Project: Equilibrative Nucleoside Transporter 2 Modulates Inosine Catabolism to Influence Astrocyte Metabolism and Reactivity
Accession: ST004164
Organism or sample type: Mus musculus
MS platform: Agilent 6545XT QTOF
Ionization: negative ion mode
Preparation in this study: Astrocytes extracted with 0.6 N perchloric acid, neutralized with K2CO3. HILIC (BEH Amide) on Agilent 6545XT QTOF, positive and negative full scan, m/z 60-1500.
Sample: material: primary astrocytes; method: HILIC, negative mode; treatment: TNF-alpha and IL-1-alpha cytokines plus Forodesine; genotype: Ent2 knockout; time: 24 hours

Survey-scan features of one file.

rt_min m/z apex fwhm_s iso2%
9.20 79.0 1.1e3 11 -
9.26 483.4 3.9e2 9 -
9.29 197.0 1.9e3 10 -
9.30 79.0 9.3e2 5 -
9.40 79.0 9.7e2 4 -
9.40 176.9 4.8e2 235 -
9.41 97.0 4.3e2 78 -
9.48 197.0 1.8e3 45 -
9.48 79.0 1.1e3 5 -
9.48 120.0 3.7e2 5 -
9.58 303.5 3.6e2 12 -
9.60 79.0 8.4e2 4 -
9.63 257.0 7.2e2 153 -
9.66 489.4 3.8e2 7 -
9.69 79.0 9.6e2 2 -
9.69 233.0 3.9e2 11 -
9.73 120.0 3.8e2 6 -
9.74 232.9 2.3e3 236 -
9.75 79.0 1.0e3 7 -
9.88 463.0 3.8e2 18 -
9.89 79.0 1.1e3 6 -
9.94 120.0 4.0e2 6 -
9.95 79.0 1.0e3 6 -
9.97 66.0 4.7e2 14 -
10.04 85.0 4.3e2 46 -
10.07 199.0 4.1e2 11 -
10.07 469.1 3.8e2 10 -
10.08 79.0 8.9e2 6 -
10.08 66.0 3.8e2 21 -
10.19 463.0 3.8e2 7 -
10.31 120.0 4.4e2 23 -
10.33 79.0 8.8e2 7 -
10.36 260.1 4.7e2 40 -
10.39 396.9 3.7e2 33 -
10.41 197.0 1.7e3 23 -
10.48 79.0 8.6e2 12 -
10.51 463.0 4.4e2 14 -
10.56 79.0 7.9e2 6 -
10.71 120.0 4.6e2 9 -
10.72 467.0 6.1e2 13 -
10.73 463.0 4.3e2 7 -
10.76 79.0 9.3e2 4 -
10.76 466.9 3.8e2 26 -
10.86 265.1 1.0e3 179 -
10.88 197.0 1.6e3 24 -
10.91 66.0 4.5e2 64 -
10.92 79.0 7.1e2 5 -
10.93 463.0 3.8e2 6 -
10.93 468.7 3.8e2 4 -
10.95 208.0 4.4e2 10 -
10.96 79.0 8.9e2 9 -
10.98 197.0 1.5e3 6 -
11.00 463.1 5.2e2 5 -
11.01 456.1 3.9e2 13 -
11.03 467.0 4.1e2 21 -
11.04 62.0 3.9e2 22 -
11.06 79.0 7.6e2 2 -
11.07 197.0 1.5e3 17 -
11.08 463.0 4.5e2 3 -
11.08 550.4 3.8e2 5 -
11.08 167.0 5.0e2 181 -
11.11 79.0 7.3e2 6 -
11.18 120.0 5.1e2 2 -
11.19 79.0 7.8e2 12 -
11.23 120.0 4.0e2 2 -
11.26 467.5 4.8e2 5 -
11.27 463.0 5.6e2 15 -
11.27 396.9 5.0e2 13 -
11.28 121.0 2.3e3 140 -
11.28 233.0 4.4e2 46 -
11.29 234.0 6.1e2 77 -
11.29 120.0 4.7e2 5 -
11.30 197.0 1.6e3 44 -
11.33 396.9 6.0e2 3 -
11.33 462.9 5.6e2 20 -
11.33 463.4 4.4e2 49 -
11.33 282.7 3.8e2 3 -
11.33 474.8 3.7e2 13 -
11.34 373.1 3.9e2 39 -
11.36 79.0 8.6e2 2 -
11.36 466.8 5.5e2 6 -
11.38 336.9 1.7e3 25 -
11.38 417.1 6.5e2 38 -
11.38 455.9 4.6e2 18 -
11.38 292.9 7.7e2 154 -
11.38 396.9 6.4e2 14 -
11.39 79.0 8.1e2 11 -
11.39 301.0 4.3e2 10 -
11.39 312.1 4.2e2 8 -
11.43 120.0 6.3e2 14 -
11.43 463.1 5.5e2 7 -
11.43 337.9 4.2e2 24 -
11.43 360.9 4.2e2 19 -
11.44 489.7 5.0e2 55 -
11.44 335.9 4.4e2 20 -
11.45 426.1 7.7e2 60 -
11.45 550.4 4.2e2 50 -
11.46 259.6 1.6e3 66 -
11.46 478.1 6.7e2 51 -
11.46 467.0 6.5e2 25 -
